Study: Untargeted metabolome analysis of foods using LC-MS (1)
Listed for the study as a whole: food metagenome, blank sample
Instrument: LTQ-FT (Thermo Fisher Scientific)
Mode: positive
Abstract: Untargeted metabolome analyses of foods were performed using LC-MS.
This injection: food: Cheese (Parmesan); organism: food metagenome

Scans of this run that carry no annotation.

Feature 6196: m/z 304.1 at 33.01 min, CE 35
above 30% of base peak | 156.0 258.2 259.1 286.1 287.1
10-30% | 157.0
below 10% | 110.0 111.0 277.0 288.0 296.6

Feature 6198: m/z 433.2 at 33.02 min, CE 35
above 30% of base peak | 205.0
10-30% | 188.1
below 10% | 146.0 229.2 247.2 316.1 417.8 420.5 425.4

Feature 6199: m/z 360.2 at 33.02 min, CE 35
above 30% of base peak | 158.1 175.1 298.3 342.3
10-30% | 324.3 343.3
below 10% | 112.0 115.0 115.9 132.1 157.1 185.9 256.6 272.0 280.2 288.2 301.2 315.2 316.2 318.3 325.4 351.8

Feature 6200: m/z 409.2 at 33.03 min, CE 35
above 30% of base peak | 205.0 206.1
10-30% | 188.0 189.0
below 10% | 146.1 146.9 263.2 278.9 292.2 294.2 307.2 326.6 330.3 335.2 360.1 360.8 364.1 365.4 373.6 379.4 387.5 392.1

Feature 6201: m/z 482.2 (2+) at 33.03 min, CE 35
above 30% of base peak | 244.2 720.5
10-30% | 409.3 473.6 721.4
below 10% | 227.1 245.2 357.3 395.4 400.2 400.9 405.3 410.0 464.5 520.4 559.2 607.4 608.4 702.4 703.5 817.4 818.7

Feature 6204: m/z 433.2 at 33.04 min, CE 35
above 30% of base peak | 188.0 205.1
below 10% | 144.1 146.1

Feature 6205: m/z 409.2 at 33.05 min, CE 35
above 30% of base peak | 205.0
10-30% | 188.1
below 10% | 146.0

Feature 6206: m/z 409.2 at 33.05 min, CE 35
above 30% of base peak | 205.0 206.1
10-30% | 188.1 189.0
below 10% | 195.0 210.1 277.1 279.1 297.2 308.3 312.0 334.9 338.2 339.3 346.5 363.4 366.3 387.6 392.3 393.2 400.5 401.4

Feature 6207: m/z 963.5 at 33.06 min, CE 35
above 30% of base peak | 696.6 720.4 945.5
10-30% | 520.3 702.5 946.6
below 10% | 322.1 389.5 435.4 453.2 589.4 607.3 678.5 684.2 685.6 686.5 692.5 695.9 799.4 809.6 817.5 927.9

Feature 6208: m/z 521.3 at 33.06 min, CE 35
above 30% of base peak | 261.2
below 10% | 160.2 167.4 175.2 243.1 262.2 270.8 282.2 299.3 307.9 317.1 347.8 375.2 392.1 403.4 447.4 478.4 491.0 503.3 504.3 512.6

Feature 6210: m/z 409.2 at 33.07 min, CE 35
above 30% of base peak | 205.0
10-30% | 188.1
below 10% | 146.0 391.1

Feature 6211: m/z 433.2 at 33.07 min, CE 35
above 30% of base peak | 188.0 205.1
below 10% | 146.0 247.1 351.0 415.2

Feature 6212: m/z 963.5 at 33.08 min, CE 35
above 30% of base peak | 696.5 702.5 720.4 945.6
10-30% | 520.4
below 10% | 405.3 435.5 453.2 502.3 589.4 605.6 607.4 674.3 678.5 684.5 692.4 703.3 799.6 809.5 817.6 927.9 946.6

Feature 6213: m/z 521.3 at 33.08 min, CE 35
above 30% of base peak | 261.1
below 10% | 242.9 262.0 293.4 299.2 317.1 318.2 375.4 390.3 391.2 392.3 424.4 430.2 431.1 440.4 484.6 485.4 489.4 498.1 503.5 504.3 512.5

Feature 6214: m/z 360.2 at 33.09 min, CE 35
above 30% of base peak | 158.0 175.0 298.2 342.2
10-30% | 185.9 324.3
below 10% | 111.9 115.0 116.1 156.9 247.2 253.5 254.2 255.9 280.1 281.1 288.3 300.3 308.3 314.2 318.3 343.2

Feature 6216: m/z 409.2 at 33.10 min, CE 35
above 30% of base peak | 205.1
10-30% | 188.1
below 10% | 146.0

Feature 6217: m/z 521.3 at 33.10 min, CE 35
above 30% of base peak | 261.1
below 10% | 198.3 231.2 244.1 297.0 309.0 316.3 372.5 390.7 407.5 422.5 432.2 462.4 481.5 500.7 503.2 504.5 507.8 511.5

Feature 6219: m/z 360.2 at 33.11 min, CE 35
above 30% of base peak | 158.1 175.1 298.3 342.2
10-30% | 324.3
below 10% | 112.1 114.9 130.0 157.0 185.9 237.2 247.2 254.2 271.4 280.2 281.8 288.3 300.3 314.2 316.3 318.3 343.3

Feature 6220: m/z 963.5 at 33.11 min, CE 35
above 30% of base peak | 696.4 720.5 945.5
10-30% | 520.4 692.5 702.4
below 10% | 405.3 435.4 453.4 492.5 589.3 607.4 615.5 674.6 678.4 684.6 685.6 809.5 817.5 835.5 928.5 946.6

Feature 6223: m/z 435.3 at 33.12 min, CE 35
above 30% of base peak | 206.1 231.2
10-30% | 188.1 189.2 204.9 207.2 321.7 400.1
below 10% | 146.0 190.1 212.8 225.0 237.0 293.3 298.2 319.0 326.8 370.9 403.8 426.3 427.2

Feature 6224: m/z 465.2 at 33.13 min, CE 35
above 30% of base peak | 188.1 205.1
below 10% | 146.0 156.1 261.0 349.8 429.5 432.8 443.3 446.3 448.3 452.8 453.4 455.8 456.4

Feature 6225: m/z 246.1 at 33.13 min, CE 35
above 30% of base peak | 200.2 218.2 228.0 237.4
10-30% | 70.1 142.2 156.1 201.3 210.1 230.2
below 10% | 132.1 144.1 202.2 214.1 225.1 227.0 228.8 231.1 234.3

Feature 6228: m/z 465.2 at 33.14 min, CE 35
above 30% of base peak | 188.1 205.0
below 10% | 144.1 146.1 261.2 336.1 346.9 404.1 446.3 447.2 448.4 452.9 456.2 457.0

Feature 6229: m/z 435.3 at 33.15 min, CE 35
above 30% of base peak | 254.1 387.4 417.4 420.3 425.9
10-30% | 198.5 231.0 253.3 287.4 290.1 303.0 305.2 336.3 349.1 351.2 373.2 374.4 389.3 403.7 407.4 426.9 435.4

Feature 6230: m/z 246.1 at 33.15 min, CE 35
above 30% of base peak | 228.2
10-30% | 144.0 156.0 200.1 218.0
below 10% | 131.3 158.2 204.9 211.2 222.1 229.1

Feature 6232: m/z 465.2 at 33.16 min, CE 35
above 30% of base peak | 188.0 205.0
below 10% | 144.1 146.0 261.1 404.2 431.6 435.5 439.6 441.7 446.9 448.4 456.1

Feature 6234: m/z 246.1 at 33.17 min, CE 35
above 30% of base peak | 156.0 202.0 217.8 228.2 237.1
10-30% | 198.2 199.9 209.2 225.6
below 10% | 81.2 128.9 152.2 177.1 219.3 229.3

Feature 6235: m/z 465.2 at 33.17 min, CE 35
above 30% of base peak | 188.1 205.1
below 10% | 144.0 146.0 261.0 336.2 432.9 439.2 446.8 456.1 457.1

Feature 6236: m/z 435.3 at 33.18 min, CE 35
above 30% of base peak | 231.1 254.0 329.2 380.2 391.1 395.3 407.3 425.9
10-30% | 189.1 205.1 206.1 225.1 262.9 303.2 318.2 320.2 359.9 371.2 389.1 415.9 418.2 435.2

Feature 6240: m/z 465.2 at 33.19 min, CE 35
above 30% of base peak | 188.1 205.0
below 10% | 146.0 261.1 336.2 404.2 436.2 442.0 447.2 448.2 455.3 456.5

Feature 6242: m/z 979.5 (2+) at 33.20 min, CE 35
above 30% of base peak | 688.4 833.9
10-30% | 607.4 1010.7 1891.8 1939.6
below 10% | 689.6 691.7 1158.5 1213.8 1375.9 1748.5 1826.6 1847.2 1881.8 1884.6 1896.8 1922.6 1929.7 1937.8 1944.2 1958.2

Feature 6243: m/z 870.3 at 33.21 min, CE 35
above 30% of base peak | 666.2
10-30% | 463.2
below 10% | 373.3 437.4 462.2 477.2 527.6 557.9 609.2 619.6 648.8 723.9 745.5 824.4 825.8 852.0 852.9

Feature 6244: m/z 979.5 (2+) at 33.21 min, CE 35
above 30% of base peak | 607.5 688.5 834.0
10-30% | 1010.7
below 10% | 506.0 608.3 689.6 752.9 1011.7 1214.7 1375.7 1847.6 1867.8 1904.3 1914.9 1919.9 1925.6 1932.3 1933.4 1945.8 1955.3 1959.0

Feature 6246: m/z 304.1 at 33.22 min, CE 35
above 30% of base peak | 156.0 258.2 286.1
below 10% | 110.0 262.8 267.8 280.9

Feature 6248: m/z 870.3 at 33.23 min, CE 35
above 30% of base peak | 666.2
10-30% | 665.5
below 10% | 417.9 462.0 463.1 557.8 610.3 619.8 624.6 643.7 655.1 668.3 684.4 722.7 723.9 741.0 754.3 758.4 825.5 834.9 838.4 858.1

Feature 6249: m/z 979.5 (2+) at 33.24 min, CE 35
above 30% of base peak | 688.4 833.9 1901.2 1923.9 1926.4 1943.7 1955.3 1957.2 1959.4
10-30% | 607.4 1010.8 1848.5 1935.4 1945.9 1951.7
below 10% | 1879.2 1893.3 1909.8 1932.1 1940.2 1952.5 1958.6

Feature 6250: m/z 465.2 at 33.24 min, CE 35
above 30% of base peak | 188.1 205.0
below 10% | 146.1 261.0 336.0 392.1 404.3 419.0 446.6 455.7 456.4

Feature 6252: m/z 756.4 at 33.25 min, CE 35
above 30% of base peak | 494.4
10-30% | 476.4 641.4
below 10% | 251.3 339.3 363.2 364.3 379.3 381.4 382.3 400.3 407.3 466.4 477.4 513.3 552.1 591.5 720.5 724.7 732.3 738.6 739.6

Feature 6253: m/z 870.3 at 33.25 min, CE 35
above 30% of base peak | 666.1
below 10% | 301.0 404.2 453.4 461.9 669.5 724.2 737.8 770.6 791.6 834.3 849.3

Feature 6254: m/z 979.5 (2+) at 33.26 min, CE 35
above 30% of base peak | 688.4 834.1 1935.4 1942.6
10-30% | 607.4 1010.6 1860.4 1873.9 1956.4 1957.5
below 10% | 752.9 1213.7 1825.1 1883.8 1907.3 1922.7 1926.5 1940.4 1945.4 1953.7 1954.7 1958.8

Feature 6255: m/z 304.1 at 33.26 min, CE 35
above 30% of base peak | 156.0 258.1 286.2
below 10% | 109.9 260.0 262.8 280.9 287.1 295.7

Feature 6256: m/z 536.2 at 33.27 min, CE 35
above 30% of base peak | 188.1 205.0
10-30% | 332.2
below 10% | 170.0 206.0 242.1 260.2 277.0 314.1 463.4 492.4 517.4 518.4 527.4

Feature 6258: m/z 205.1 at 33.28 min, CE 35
above 30% of base peak | 188.1

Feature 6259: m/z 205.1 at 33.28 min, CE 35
above 30% of base peak | 189.0

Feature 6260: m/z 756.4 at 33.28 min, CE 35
above 30% of base peak | 494.4
10-30% | 476.4 641.5
below 10% | 251.1 339.3 351.4 363.3 364.3 379.4 381.3 382.4 400.3 407.4 466.3 477.4 513.4 552.1 591.4 720.4 724.8 738.4 739.4

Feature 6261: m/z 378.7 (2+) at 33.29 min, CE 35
above 30% of base peak | 263.2 321.4 369.7 370.4 494.4
10-30% | 226.1 312.9 355.7 495.4 513.3
below 10% | 244.1 251.3 264.2 296.3 305.2 339.3 356.4 361.5 400.1 476.3 477.4 514.4

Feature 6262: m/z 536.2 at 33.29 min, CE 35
above 30% of base peak | 188.0 205.0
10-30% | 332.2
below 10% | 206.1 331.5 433.0 469.2 517.1 518.2 519.1

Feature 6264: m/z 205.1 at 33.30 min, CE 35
above 30% of base peak | 188.0

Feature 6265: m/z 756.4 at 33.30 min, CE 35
above 30% of base peak | 494.3
10-30% | 476.4 641.4
below 10% | 251.1 339.4 351.3 363.3 364.3 379.3 381.3 382.3 400.2 407.4 458.4 459.4 466.4 477.3 513.5 591.5 724.7 738.5 739.6

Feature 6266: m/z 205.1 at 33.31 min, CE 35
above 30% of base peak | 189.0
below 10% | 188.4

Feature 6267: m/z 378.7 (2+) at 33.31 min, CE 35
above 30% of base peak | 263.1 321.4 370.0 494.4
10-30% | 226.1 305.2 355.8 370.8 476.4 495.4 513.2
below 10% | 209.2 264.3 312.7 313.4 339.4 356.5 361.0 400.2 477.5 514.3 609.5

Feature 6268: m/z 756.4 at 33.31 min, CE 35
above 30% of base peak | 494.4
10-30% | 476.4 495.4 641.5
below 10% | 339.3 363.3 364.3 379.4 381.3 382.3 400.2 407.3 466.4 467.5 477.3 513.3 591.5 642.5 724.8 738.5 739.4 740.5

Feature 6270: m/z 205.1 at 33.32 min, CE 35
above 30% of base peak | 188.0

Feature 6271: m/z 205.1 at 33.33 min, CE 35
above 30% of base peak | 189.0

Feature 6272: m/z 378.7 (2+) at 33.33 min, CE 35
above 30% of base peak | 263.1 321.3 370.0 494.4
10-30% | 226.2 305.3 321.9 355.9 370.8 495.4 513.3
below 10% | 209.1 244.3 251.2 264.2 312.7 357.4 361.4 476.4 477.4 514.4 609.6

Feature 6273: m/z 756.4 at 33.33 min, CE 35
above 30% of base peak | 494.4
10-30% | 476.4 477.4 495.4 641.5
below 10% | 235.2 339.3 363.2 364.3 379.3 381.2 382.3 400.2 407.3 466.4 467.4 513.3 591.4 642.6 738.6 739.5 740.6

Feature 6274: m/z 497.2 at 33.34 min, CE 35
above 30% of base peak | 205.0
10-30% | 188.0
below 10% | 146.0 275.1 291.0 292.0 293.2 383.2 478.7 479.4

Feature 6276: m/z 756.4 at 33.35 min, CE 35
above 30% of base peak | 494.4
10-30% | 476.3 477.4 495.5 641.5
below 10% | 339.4 363.3 364.3 365.2 379.4 381.4 382.3 400.3 407.3 466.4 467.5 591.3 642.4 724.7 738.5 739.4 740.5

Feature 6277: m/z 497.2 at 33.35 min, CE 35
above 30% of base peak | 188.0 205.1
below 10% | 146.0 291.1 292.2 293.1 383.4 478.4 479.3 480.4

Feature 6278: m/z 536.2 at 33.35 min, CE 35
above 30% of base peak | 188.0 205.0 332.0
below 10% | 206.3 314.2 518.4

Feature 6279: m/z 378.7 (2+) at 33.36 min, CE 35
above 30% of base peak | 263.2 321.4 370.1 494.4
10-30% | 226.1 305.4 312.9 355.8 371.0 495.4 513.3
below 10% | 244.1 251.2 264.3 339.3 356.5 360.7 361.4 476.4 477.5 514.4 609.4

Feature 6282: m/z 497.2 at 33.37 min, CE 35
above 30% of base peak | 188.1 205.0
below 10% | 146.0 291.1 292.1 293.2 379.1 394.7 435.4 464.7 478.2 479.2

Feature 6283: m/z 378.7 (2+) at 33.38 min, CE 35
above 30% of base peak | 263.1 321.4 370.1 494.4
10-30% | 226.1 305.3 356.0 370.9 476.5 495.4 513.4
below 10% | 244.1 264.2 312.7 313.3 357.3 361.1 400.2 477.4 514.4 609.5 610.6
